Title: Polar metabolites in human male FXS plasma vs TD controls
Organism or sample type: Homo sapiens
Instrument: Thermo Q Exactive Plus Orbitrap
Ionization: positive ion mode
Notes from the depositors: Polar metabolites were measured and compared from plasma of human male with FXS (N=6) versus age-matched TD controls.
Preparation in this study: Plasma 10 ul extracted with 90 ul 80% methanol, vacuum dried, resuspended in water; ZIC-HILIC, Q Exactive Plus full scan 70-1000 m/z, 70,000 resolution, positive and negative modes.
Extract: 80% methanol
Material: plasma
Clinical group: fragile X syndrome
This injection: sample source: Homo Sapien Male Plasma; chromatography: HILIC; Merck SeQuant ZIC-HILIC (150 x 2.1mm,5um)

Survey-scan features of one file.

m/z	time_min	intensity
663.453	1.83	7.9e5
299.258	1.83	7.7e5
281.247	1.83	7.6e5
86.951	1.86	2.1e6
84.396	1.86	1.4e6
521.420	1.86	1.0e6
430.380	1.86	5.6e5
86.950	1.86	5.6e5
808.583	1.88	9.1e6
485.289	1.88	6.2e6
502.316	1.88	5.1e6
794.604	1.88	3.7e6
834.599	1.88	1.5e6
530.347	1.88	1.3e6
792.589	1.88	1.3e6
133.101	1.88	7.4e5
832.583	1.88	6.7e5
337.200	1.88	6.3e5
228.196	1.88	5.2e5
782.568	1.90	4.1e7
784.583	1.90	2.5e7
810.599	1.90	1.3e7
806.568	1.90	8.0e6
766.574	1.90	2.6e6
87.176	1.90	1.1e6
836.614	1.90	1.0e6
87.063	1.90	9.8e5
820.619	1.90	4.7e5
758.569	1.93	8.8e7
84.285	1.93	4.7e6
768.589	1.93	3.8e6
780.553	1.93	2.1e6
585.270	1.93	1.9e6
742.573	1.93	1.7e6
84.284	1.93	1.3e6
469.388	1.93	1.3e6
796.583	1.93	5.6e5
87.287	1.93	5.1e5
299.138	1.93	5.0e5
786.599	1.95	2.8e7
393.285	1.95	5.5e6
376.259	1.95	3.6e6
756.553	1.95	2.7e6
84.396	1.95	2.2e6
744.589	1.95	1.4e6
772.584	1.95	1.4e6
87.400	1.95	1.4e6
732.553	1.95	1.2e6
105.070	1.95	9.1e5
744.553	1.95	8.7e5
730.538	1.95	6.3e5
87.511	1.95	6.0e5
91.055	1.95	5.7e5
449.312	1.95	5.3e5
84.509	1.95	5.2e5
415.211	1.98	8.5e5
387.180	2.00	6.3e6
122.081	2.00	2.5e6
404.206	2.00	2.2e6
432.238	2.00	1.3e6
84.395	2.00	5.3e5
121.065	2.00	5.0e5
86.950	2.00	4.6e5
258.242	2.02	7.5e5
746.603	2.02	4.4e5
701.558	2.05	2.6e6
288.253	2.05	1.0e6
158.154	2.05	8.3e5
729.590	2.05	7.2e5
243.183	2.05	6.4e5
734.568	2.05	6.1e5
703.574	2.07	5.1e6
136.062	2.07	3.1e6
675.543	2.07	1.4e6
445.294	2.07	5.4e5
286.143	2.09	4.7e6
689.559	2.09	5.8e5
98.984	2.09	4.7e5
86.097	2.12	2.2e6
568.339	2.12	1.6e6
502.292	2.12	1.3e6
570.356	2.12	1.2e6
426.357	2.12	9.5e5
548.372	2.12	6.7e5
550.387	2.12	4.4e5
524.371	2.14	5.5e7
546.356	2.14	3.9e6
478.292	2.14	3.9e6
424.341	2.14	7.8e5
125.000	2.14	6.7e5
811.664	2.14	4.8e5
522.356	2.17	3.4e7
544.339	2.17	1.5e7
510.355	2.17	3.2e6
480.345	2.17	1.8e6
480.309	2.17	1.5e6
508.376	2.17	9.9e5
542.322	2.17	8.5e5
454.292	2.17	8.5e5
204.105	2.17	8.4e5
400.342	2.17	6.9e5
510.392	2.17	4.6e5
520.339	2.19	1.2e8
184.073	2.19	3.1e6
86.097	2.19	2.5e6
518.323	2.19	1.9e6
991.670	2.19	4.4e5
496.339	2.21	1.6e8
290.269	2.21	7.8e6
494.324	2.24	3.9e6
482.360	2.24	2.0e6
482.324	2.26	1.8e6
534.295	2.26	4.8e5
585.270	2.28	5.8e6
468.308	2.28	2.2e6
226.180	2.28	1.1e6
432.310	2.31	1.9e6
414.300	2.31	1.8e6
450.321	2.31	1.6e6
813.682	2.31	4.4e5
88.076	2.35	2.2e6
234.149	2.35	5.5e5
595.348	2.35	5.0e5
512.334	2.38	1.5e6
342.263	2.38	5.1e5
104.107	2.40	6.2e6
212.020	2.40	4.0e6
316.248	2.40	2.0e6
464.191	2.40	1.6e6
526.264	2.40	8.6e5
184.060	2.40	5.1e5
314.232	2.43	2.0e6
302.196	2.43	1.9e6
239.148	2.43	7.4e5
466.316	2.43	6.6e5
234.112	2.43	5.8e5
192.159	2.43	5.6e5
328.248	2.43	5.0e5
116.071	2.43	5.0e5
310.201	2.45	2.4e6
288.217	2.45	1.4e6
239.139	2.45	8.0e5
623.342	2.45	5.8e5
302.232	2.45	4.7e5
185.128	2.47	2.4e6
520.508	2.47	1.0e6
126.091	2.47	6.5e5
90.092	2.50	7.7e5
140.118	2.50	5.0e5
104.107	2.52	1.4e7
86.097	2.52	6.0e6
286.201	2.52	1.9e6
195.123	2.52	8.7e5
194.084	2.52	6.1e5
247.166	2.54	5.8e5
114.092	2.57	1.8e7
124.087	2.59	2.8e6
123.085	2.59	4.7e5
95.061	2.62	7.0e5
125.071	2.64	2.3e6
105.111	2.66	8.3e5
91.055	2.78	4.9e5
100.076	2.81	1.8e6
151.096	2.83	6.1e5
104.107	2.86	1.3e7
168.069	2.86	2.1e6
127.123	2.86	9.3e5
127.087	2.98	5.5e5
202.180	3.05	2.1e6
265.118	3.07	5.3e6
287.100	3.07	1.1e6
130.050	3.07	8.1e5
79.022	3.12	4.8e5
123.055	3.17	4.9e6
122.081	3.24	1.0e7
176.092	3.24	6.5e5
126.055	3.26	7.6e5
154.050	3.26	5.7e5
91.055	3.29	9.5e5
130.159	3.29	9.0e5
239.106	3.29	5.1e5
123.055	3.31	4.3e6
144.982	3.31	7.1e5
127.123	3.34	1.0e6
153.066	3.36	5.4e6
104.071	3.38	1.7e6
178.122	3.41	4.2e7
86.097	3.41	4.4e6
130.159	3.41	9.8e5
280.154	3.41	4.8e5
88.076	3.43	4.9e6
105.102	3.43	3.2e6
246.170	3.43	2.2e6
127.123	3.43	1.4e6
206.025	3.43	9.0e5
95.061	3.43	7.2e5
148.097	3.43	6.6e5
130.086	3.43	6.3e5
141.102	3.43	6.3e5
88.076	3.55	5.1e6
91.055	3.55	7.0e5
220.133	3.57	2.3e7
140.118	3.57	7.4e5
130.159	3.62	8.9e5
121.040	3.62	7.1e5
127.087	3.65	5.1e5
276.195	3.67	7.5e5
157.170	3.67	5.9e5
134.081	3.67	5.2e5
104.107	3.79	9.5e6
142.086	3.79	4.0e6
127.123	3.79	1.2e6
134.060	3.81	6.5e5
123.055	3.84	3.6e6
104.107	3.89	9.7e6
88.076	3.91	4.9e6
130.159	3.91	9.5e5
169.061	3.91	6.9e5
240.101	3.91	6.8e5
144.982	3.96	7.7e5
247.144	3.98	7.8e6
150.112	3.98	1.2e6
188.070	4.01	2.9e6
127.087	4.01	5.4e5
232.154	4.03	3.1e6
123.055	4.05	3.4e6
88.076	4.10	4.8e6
127.123	4.13	1.0e6
86.097	4.17	3.8e6
130.159	4.17	9.1e5
90.092	4.27	8.6e5
126.055	4.27	8.3e5
127.087	4.27	5.4e5
136.062	4.29	7.9e6
124.087	4.29	3.0e6
113.107	4.29	2.3e6
222.116	4.29	6.3e5
134.027	4.29	5.4e5
105.102	4.32	3.6e6
127.123	4.32	1.1e6
160.133	4.32	4.5e5
250.051	4.37	7.7e5
214.082	4.39	1.1e6
72.081	4.39	6.5e5
88.076	4.44	5.2e6
126.103	4.46	4.6e5
136.048	4.49	5.6e5
173.092	4.51	2.1e6
145.097	4.51	6.4e5
125.071	4.53	2.4e6
247.166	4.53	5.4e5
114.061	4.58	2.0e6
115.087	4.58	1.1e6
130.159	4.58	9.8e5
114.060	4.58	7.6e5
114.077	4.61	5.9e5
114.027	4.61	4.8e5
115.063	4.63	4.4e6
114.063	4.63	3.3e6
114.070	4.63	2.5e6
171.076	4.63	1.2e6
166.072	4.63	9.4e5
136.048	4.65	2.8e6
120.081	4.65	1.8e6
127.123	4.65	1.3e6
114.066	4.68	3.8e8
115.069	4.68	1.7e7
249.107	4.68	5.5e5
227.125	4.70	1.7e7
118.086	4.70	1.6e7
104.107	4.70	1.3e7
218.138	4.70	1.1e7
86.097	4.70	5.3e6
152.022	4.70	1.2e6
90.092	4.70	7.8e5
180.138	4.70	5.3e5
73.077	4.70	5.0e5
228.122	4.70	4.5e5
136.048	4.72	2.8e6
114.071	4.72	2.0e6
114.053	4.72	7.5e5
114.074	4.72	4.5e5
114.104	4.72	4.5e5
105.102	4.75	2.7e6
114.063	4.75	1.4e6
215.139	4.75	5.1e5
103.054	4.77	1.9e6
214.091	4.77	4.6e5
345.086	4.80	6.3e5
210.050	4.80	5.3e5
166.086	4.82	3.0e7
120.081	4.82	2.9e7
123.055	4.82	2.7e6
172.106	4.82	1.6e6
144.081	4.82	5.0e5
149.060	4.82	4.5e5
113.107	4.84	3.7e6
103.054	4.84	2.0e6
126.101	4.84	1.3e6
118.065	4.84	1.0e6
86.060	4.84	8.5e5
145.133	4.84	8.0e5
241.154	4.84	5.8e5
88.076	4.87	6.2e6
158.117	4.87	2.1e6
175.107	4.87	8.4e5
144.982	4.87	7.2e5
194.102	4.89	1.7e6
229.154	4.94	4.0e6
95.061	4.94	1.1e6
127.087	4.94	6.5e5
141.066	4.96	3.5e6
131.118	5.01	1.7e6
115.087	5.01	1.0e6
112.087	5.01	6.6e5
136.062	5.03	7.7e6
90.092	5.06	1.0e6
137.046	5.08	7.0e6
123.055	5.08	2.9e6
142.086	5.08	7.7e5
144.982	5.08	6.4e5
127.087	5.11	6.6e5
159.028	5.13	1.1e6
86.097	5.15	4.4e6
140.118	5.18	1.1e6
148.097	5.18	7.3e5
178.086	5.18	5.5e5
86.097	5.23	1.1e7
90.092	5.27	9.6e5
95.061	5.30	1.1e6
209.092	5.30	7.4e5
146.060	5.30	6.7e5
76.076	5.30	5.9e5
262.164	5.30	4.7e5
132.102	5.32	3.3e7
133.105	5.32	2.2e6
98.097	5.32	6.8e5
139.119	5.32	6.5e5
140.118	5.37	1.0e6
127.123	5.37	7.8e5
144.102	5.39	2.1e7
76.076	5.39	6.7e6
98.097	5.39	9.0e5
124.087	5.42	6.4e6
168.077	5.42	2.0e6
114.066	5.42	1.6e6
95.061	5.42	1.3e6
72.081	5.42	1.0e6
76.076	5.46	1.2e7
130.086	5.46	1.5e6
151.144	5.51	1.9e6
202.118	5.51	7.3e5
186.112	5.54	4.0e6
119.090	5.54	3.9e6
72.081	5.54	1.3e6
85.029	5.54	1.1e6
87.092	5.54	1.0e6
239.106	5.54	9.7e5
204.123	5.56	1.1e8
105.102	5.56	6.0e6
106.086	5.56	1.9e6
140.118	5.56	1.5e6
130.086	5.58	6.9e6
139.119	5.58	9.6e5
84.081	5.61	2.1e6
92.111	5.61	6.0e5
124.087	5.63	2.7e6
106.086	5.63	1.9e6
118.092	5.63	1.5e6
85.029	5.63	7.7e5
86.097	5.65	1.9e7
193.154	5.65	2.8e6
118.079	5.65	9.8e5
118.094	5.65	8.7e5
118.086	5.70	6.5e8
119.083	5.70	2.6e6
273.120	5.70	2.4e6
140.068	5.70	1.2e6
235.165	5.73	3.8e6
257.147	5.73	3.0e6
221.186	5.73	5.2e5
150.058	5.75	1.2e7
118.083	5.75	2.9e6
118.077	5.75	8.8e5
133.032	5.77	4.8e6
104.053	5.77	1.3e6
156.072	5.77	1.2e6
118.127	5.77	9.6e5
118.101	5.77	5.0e5
138.102	5.80	2.2e6
146.060	5.80	1.3e6
118.075	5.80	9.2e5
118.073	5.80	9.1e5
159.113	5.80	6.2e5
132.081	5.80	5.0e5
118.066	5.80	4.6e5
188.070	5.82	2.5e7
205.097	5.82	1.5e7
156.042	5.82	4.6e6
118.099	5.82	9.9e5
